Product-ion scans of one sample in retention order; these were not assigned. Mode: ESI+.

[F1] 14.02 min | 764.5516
184.0735	999
101.0712	117
185.0768	77
124.9993	76
764.5563	70
86.0967	39
146.9828	21
705.4858	19
625.5223	12
626.5161	11
760.5803	11

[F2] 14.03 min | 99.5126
97.0094	999
88.0057	491
97.9533	122
98.0094	106
89.0000	104
83.9945	96
92.9469	96

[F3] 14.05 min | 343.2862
184.0750	999
264.2687	714
185.0782	121
95.1056	117
264.2356	109
95.0846	105
307.1938	95
80.9477	90
138.0656	90
117.0558	88
215.8902	86
252.9167	86
341.2140	86
209.0815	83
284.3002	83
238.8804	76
265.2468	76
112.0088	74
221.2057	74
237.0936	74
117.9615	71
253.1016	71

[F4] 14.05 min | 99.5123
97.0092	999
98.0069	418
88.0040	415
78.9998	182
88.9993	156
93.0051	84
92.9486	82
88.0913	30

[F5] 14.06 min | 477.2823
477.2832	999
159.1164	74
172.0722	57
210.0877	46
155.0251	43
248.1161	42
86.0919	40
237.1111	40
227.0888	38
247.0421	38
265.1102	38
326.0250	37
390.9470	37
392.1424	36
325.1917	35
316.0888	34
351.1740	34
157.0893	33
193.1210	33
406.2233	33
475.2011	32
97.0681	31

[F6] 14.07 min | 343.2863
184.0738	999
264.2700	628
265.2730	235
236.2435	221
86.0971	198
123.0870	161
239.2455	161
341.1885	161
323.1824	159
87.1012	136
123.0442	133
252.9089	133
82.0693	108
211.1490	105
274.9531	105
122.0906	99
165.0919	99
236.2206	99
282.8864	96
109.1029	91
181.1695	91
244.1217	91

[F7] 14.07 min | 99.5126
97.0093	999
88.0050	463
78.9915	65
83.9967	61
89.0008	56
81.0694	43
92.9995	25
89.9890	22

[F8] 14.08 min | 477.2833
477.2821	999
363.1729	42
184.0716	37
224.9244	37
279.1527	35
166.0630	33
193.0886	33
362.1947	32
170.0860	31
419.2929	31
432.3474	29
333.2036	28
167.0718	28
199.1205	28
365.1635	28
431.2875	28
109.1012	27
193.0661	27
364.1722	26
311.0961	25
456.2836	25
121.0718	25

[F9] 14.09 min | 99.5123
97.0094	999
88.0040	341
78.9998	144
79.9973	138
89.0021	121
87.9566	55
98.0076	28
89.8845	25

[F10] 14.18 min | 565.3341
565.3361	999
282.2788	211
310.3095	105
299.2980	38
300.3123	32
309.3252	32
283.2786	32
311.3137	30
310.2800	25
563.2643	23
98.0127	22
276.0900	21
563.3044	21
170.1013	20
87.0535	20
137.0536	20
184.0735	19
294.1193	18
313.1188	18
156.0339	17
99.0875	16
172.0316	16

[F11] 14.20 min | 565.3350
565.3362	999
282.2793	180
310.3106	128
299.3056	58
309.3227	44
281.2972	41
283.2761	33
199.0604	28
407.0791	26
563.3397	26
184.0701	25
311.3185	24
327.3419	23
104.1077	22
412.4409	22
324.1493	21
125.0626	20
287.1046	20
104.9638	19
175.0303	18
300.3194	18
505.3887	18

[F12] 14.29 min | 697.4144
184.0734	999
697.4136	400
125.0004	65
86.0956	33
166.0634	17
463.2003	11
126.0635	10

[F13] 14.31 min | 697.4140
184.0728	999
697.4135	332
124.9989	73
86.0968	39
625.3162	18
98.9852	12
166.0571	12
271.1136	11

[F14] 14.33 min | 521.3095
521.3064	999
184.0741	74
299.0629	42
519.3162	40
461.2360	39
153.0513	30
281.2679	29
291.1583	29
519.2706	28
389.2599	28
390.2527	27
510.3867	26
184.1173	25
191.0259	24
209.0774	24
310.3375	24
426.8183	24
519.3594	24
97.0672	24
108.0522	24
519.4078	24
493.2428	23

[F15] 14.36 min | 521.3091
521.3083	999
184.0576	51
519.3672	34
335.2650	33
157.0738	30
164.0883	30
380.4456	30
225.1196	29
190.8989	29
519.3046	29
343.2075	28
226.0452	27
518.3627	26
103.0226	25
519.2560	25
267.0047	24
164.0099	24
137.1377	23
86.0939	23
123.0423	23
355.1628	23
83.0097	22

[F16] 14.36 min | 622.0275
622.0260	999
262.2544	558
602.5834	345
603.5856	133
280.2661	126
263.2543	125
228.9091	96
619.4136	94
619.4511	93
267.9404	90
540.0155	88
620.3969	87
184.0765	86
123.0421	70
246.9186	70
619.2770	70
228.0053	68
393.9637	67
349.2287	65
558.0197	64
455.9908	62
602.5344	62

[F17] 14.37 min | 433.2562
433.2573	999
431.3716	185
184.0732	113
307.1071	112
123.0424	92
233.0443	84
237.0904	82
181.0851	80
430.8549	79
96.9809	72
378.1619	71
107.0886	69
209.0824	66
210.0532	62
277.1814	62
311.1538	62
347.0131	62
131.0005	61
225.0140	61
419.2191	61
99.0834	59
431.2979	59

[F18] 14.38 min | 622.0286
622.0273	999
262.2532	776
602.5884	212
603.5964	208
619.4024	156
280.2625	141
584.5845	139
540.0242	128
263.2443	91
251.1236	86
349.9651	85
82.0632	77
574.5855	74
186.0840	71
227.9242	68
245.9336	65
619.5184	65
109.1018	64
329.1594	63
619.4880	61
391.9682	59
618.4819	59

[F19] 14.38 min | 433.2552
433.2573	999
431.3472	130
184.0705	121
166.0965	118
267.0470	118
430.3691	118
385.2629	111
193.0743	83
431.3066	83
362.1470	82
279.2731	80
171.0366	76
258.0055	74
263.1320	74
134.1127	69
185.0826	69
331.9917	69
223.0896	67
123.0870	65
206.9829	65
289.2203	65
303.1239	65

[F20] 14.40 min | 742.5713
184.0735	999
742.5756	226
601.5188	124
124.9998	68
602.5203	63
185.0771	41
86.0966	29
306.2769	15
265.2494	13

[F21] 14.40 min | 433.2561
433.2583	999
101.0680	107
376.1823	103
83.0486	102
431.3812	72
154.9993	69
431.2327	65
189.1269	58
125.0240	57
163.1020	57
149.0688	55
236.1002	55
123.0829	50
166.0901	50
347.1368	50
137.0966	49
158.9684	48
188.9136	48
100.0736	47
159.0635	47
260.1006	47
371.3217	47

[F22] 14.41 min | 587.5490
587.5474	999
121.0614	89
125.0639	87
253.1414	83
356.1869	68
192.0027	62
177.0848	58
213.0472	58
585.8570	58
221.1183	56
310.3311	56
584.4902	56
585.5591	56
153.0177	55
431.2692	55
473.2328	55
135.0393	53
381.1933	53
87.0431	52
309.1709	52
329.1676	52
123.0363	50

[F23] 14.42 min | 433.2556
433.2545	999
190.9978	124
113.0610	101
162.0061	87
216.1153	80
227.1300	77
343.1849	73
431.3776	71
252.0148	70
355.1553	70
431.2905	70
109.0613	66
215.0389	66
295.1174	66
87.0567	65
137.1335	65
148.0865	61
165.0916	61
209.0820	61
242.1101	61
324.0167	61
219.0424	59

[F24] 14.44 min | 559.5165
559.5150	999
557.2833	129
235.1336	83
401.1928	83
534.9825	68
95.0505	67
125.0197	64
191.0553	64
179.0692	62
231.0656	59
123.0426	57
133.0905	57
360.0309	57
375.1683	57
239.1296	56
262.1993	56
309.1637	56
95.0669	54
161.0926	54
556.3154	54
368.1612	52
394.2104	52

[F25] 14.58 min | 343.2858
184.0722	999
264.2694	573
124.9999	136
265.2729	106
215.8979	80
341.2647	75
221.2292	62
341.1540	56
283.1953	52
250.1107	50
97.0661	48
123.1145	47
94.0733	44
236.2490	44
239.2324	44
80.9453	42
95.0886	41
225.1025	37
86.0951	36
195.0629	34
184.0354	33
183.1709	22

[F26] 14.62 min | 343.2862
184.0743	999
264.2698	680
125.0018	138
86.0949	111
265.2716	109
322.2513	56
185.0783	55
256.2594	46
243.1302	44
109.1003	41
85.0279	39
115.0446	38
233.1184	36
91.0533	34
296.2557	32
198.8705	31
266.0010	31
87.0434	29
167.0664	29
341.1879	29
194.1901	28
301.0833	28

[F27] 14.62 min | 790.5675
184.0735	999
790.5682	106
124.9998	76
146.9818	64
185.0756	55
86.0965	48
725.5640	25
731.5025	18
607.5013	17
542.4916	16
788.6178	14
786.6123	11
666.4915	11

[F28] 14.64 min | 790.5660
184.0735	999
790.5724	116
146.9817	115
124.9995	67
185.0775	49
86.0967	45
725.5561	44
607.4765	23
542.4922	23
731.4952	20
786.5898	19
726.5589	17
788.6099	14
543.4980	13
778.5364	12
608.4835	11
186.0765	11

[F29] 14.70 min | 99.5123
97.0096	999
88.0044	581
98.0068	229
89.0027	142
78.9990	95
79.9976	35
93.0030	26
83.9971	23
92.9494	12

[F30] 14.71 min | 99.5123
97.0095	999
88.0045	785
98.0063	249
78.9989	180
89.0026	124
83.9956	39
79.9973	38
93.0012	17
84.9440	11

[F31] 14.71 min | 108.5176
97.0088	999
88.0033	528
98.0129	466
106.0150	424
79.0001	185
97.9941	125
100.0135	118
97.9496	102
84.9947	69
96.0102	66
79.9978	62
93.9558	61
87.0053	59
89.0028	55
99.0053	55
105.0182	54
95.9515	48

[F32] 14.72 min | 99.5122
97.0097	999
88.0046	663
98.0072	317
78.9991	174
89.0020	173
83.9969	54
79.9967	34
84.9951	15
93.0027	13

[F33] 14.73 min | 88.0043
88.0046	999
78.9982	378
76.9331	263
84.0019	233
75.0002	175
82.9985	141

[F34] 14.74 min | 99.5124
97.0097	999
88.0043	682
98.0070	247
78.9995	165
89.0022	162
96.0095	39
87.0041	35
83.9972	35
93.0027	23
79.9969	22
84.9939	12

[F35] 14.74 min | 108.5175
97.0108	999
98.0127	961
96.0101	830
88.0043	682
87.0032	584
78.0008	458
106.0160	338
78.9980	193
74.9973	87
86.0028	77
98.9661	77
89.0078	75
88.0571	73
103.9442	73
89.9514	63
84.0026	61
80.9411	55
101.9569	53
98.9487	51

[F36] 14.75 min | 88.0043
88.0035	999
78.9999	924
74.9992	829
76.0186	531
83.9985	414
85.0051	382
76.9323	361
80.9390	361
86.0052	297

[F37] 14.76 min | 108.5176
87.0036	999
96.0094	553
97.0093	362
88.0039	320
98.0130	313
106.0144	200
86.0075	118
89.9075	113
82.9967	70
99.0123	68
105.0167	55
77.0013	41
77.9980	40
90.0077	39
76.0193	38
90.0865	38
95.0103	33
107.0174	32
90.9463	32
104.0192	31
99.0305	29
78.9985	27

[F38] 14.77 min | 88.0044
77.9990	999
86.0051	623
88.0050	532
82.9974	409
85.0220	273
78.9979	227

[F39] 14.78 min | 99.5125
97.0097	999
88.0044	500
96.0100	431
87.0040	369
98.0066	182
78.9992	158
77.9989	130
89.0021	83
83.9972	39
79.9967	31
79.0172	30
90.9473	24
81.9370	20
82.9983	19
85.0219	17
87.9787	12

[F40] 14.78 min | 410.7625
337.2048	999
338.2082	385
319.1941	351
371.2635	290
380.2697	256
371.7688	231
86.0968	193
355.2162	189
410.7628	113
380.7744	93
184.0738	84
163.0154	81
362.2664	75
125.0019	69
162.9487	65
339.2184	64
118.9212	56
345.2084	52
320.1992	48
198.9670	45
264.2671	45
180.9563	43

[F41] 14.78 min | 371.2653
371.2657	999
362.2656	343
162.9461	334
180.9604	140
264.2676	118
86.0956	102
156.8928	97
131.0840	94
124.0895	87
240.0283	87
363.2599	75
104.1052	72
163.9422	72
116.9975	71
262.2589	69
79.0562	65
152.0594	65
362.4081	65
366.8410	65
216.9764	63
132.9740	60
256.7827	60

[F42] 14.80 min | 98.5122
96.0094	999
87.0043	967
97.0099	403
88.0042	186
77.9987	167
82.9970	62
86.0063	47
89.0019	37
79.0001	34
96.0475	27
95.0111	26
87.0279	19
88.0354	16
96.0306	16
85.0210	14
94.0285	14

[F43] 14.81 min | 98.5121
87.0044	999
96.0093	590
77.9989	143
97.0096	125
88.0048	86
82.9958	40
95.0131	26
78.9991	16
86.0071	12
79.0185	11
87.0754	11

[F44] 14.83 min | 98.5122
87.0043	999
96.0094	811
77.9990	164
97.0097	80
82.9974	59
88.0049	37
86.0064	29
90.9464	17
95.0123	16
88.0231	12

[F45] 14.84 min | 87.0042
87.0050	999
77.9990	573
81.9981	185

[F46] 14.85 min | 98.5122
87.0042	999
96.0094	639
77.9990	165
97.0090	56
88.0048	45
82.9975	38
95.0121	29
86.0057	26
78.9993	17
90.9469	15
88.0245	11

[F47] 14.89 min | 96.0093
87.0040	999
96.0096	718
77.9997	100
86.0059	93
88.0214	51
88.0038	40
79.0171	33
82.9969	28
90.9452	26
85.0755	18
77.0133	14
94.0084	14
82.0175	13
87.0248	13

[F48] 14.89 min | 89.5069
87.0042	999
77.9989	140
82.9970	42
88.0060	21
86.0058	16
85.0225	14
81.9377	11

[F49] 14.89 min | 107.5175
86.0065	999
95.0113	509
87.0037	353
88.9316	214
96.0093	209
77.0016	187
81.9977	108
98.0132	51
77.9995	44
92.0179	42
106.0091	42
85.0085	41
89.0120	39
93.0193	38
97.0101	37
104.0148	36
105.0140	32
99.9477	30
90.9479	30
97.9501	26
89.9382	15
104.0355	13

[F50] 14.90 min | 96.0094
87.0058	999
86.0054	977
85.0054	369
96.0091	321
94.0142	302
77.9992	240
76.9987	136
92.9984	133
81.9982	122
81.0315	63

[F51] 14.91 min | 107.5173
86.0067	999
87.0042	781
95.0107	634
96.0102	462
77.0009	307
88.9326	268
77.9983	243
93.0211	194
104.0155	145
90.9343	90
90.9012	80
98.0130	69
91.0070	68
82.9973	63
90.0168	60
105.9545	47
88.9074	44
100.9412	41
85.9617	39
94.9868	39
86.9082	32

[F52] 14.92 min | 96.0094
86.0071	999
87.0030	204
77.0019	180
96.0085	135
85.0059	96
78.0015	83
81.0344	63

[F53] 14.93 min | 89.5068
87.0043	999
77.9987	167
82.9965	48
86.0066	39
88.0046	13

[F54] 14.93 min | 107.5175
86.0067	999
95.0120	541
87.0051	495
77.9999	171
77.0017	161
88.9315	153
90.9027	118
96.0118	114
88.9075	89
105.9336	84
98.0131	65
96.0360	62
81.9980	60
78.9915	50
84.0145	50
97.0099	50
92.0497	44
105.0150	36
75.0092	34
97.0290	24
86.0510	14

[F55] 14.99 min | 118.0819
113.9632	999
90.9492	482
112.9783	469
88.9331	367
115.9619	364
106.9389	262
94.0135	223
90.9027	217
99.0097	207
100.9438	195
115.9421	185
76.9324	153
77.9971	147
87.0274	134
99.9595	134
108.9603	134
108.0122	121
102.9418	112
83.9754	109
88.9555	109
97.9343	109
114.9601	105

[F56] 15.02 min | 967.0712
922.0272	999
923.0120	381
604.8778	233
324.9105	217
150.9383	213
564.6309	213
946.8690	213
820.8510	193
212.9587	189
259.9461	173
248.8637	169
595.5992	165
814.4863	165
589.1348	160
454.9343	152
537.8948	152
783.5608	152
278.8904	148
585.7886	148
727.0154	148
308.9373	144
453.5359	144

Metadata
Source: Homo sapiens
MS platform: maXis 4G
Preparation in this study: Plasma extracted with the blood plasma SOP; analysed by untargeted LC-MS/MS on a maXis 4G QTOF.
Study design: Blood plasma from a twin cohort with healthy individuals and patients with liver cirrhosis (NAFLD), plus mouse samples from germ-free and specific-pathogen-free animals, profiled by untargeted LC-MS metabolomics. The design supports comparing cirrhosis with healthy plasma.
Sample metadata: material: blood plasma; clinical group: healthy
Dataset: Nobel twin study blood plasma
Accession: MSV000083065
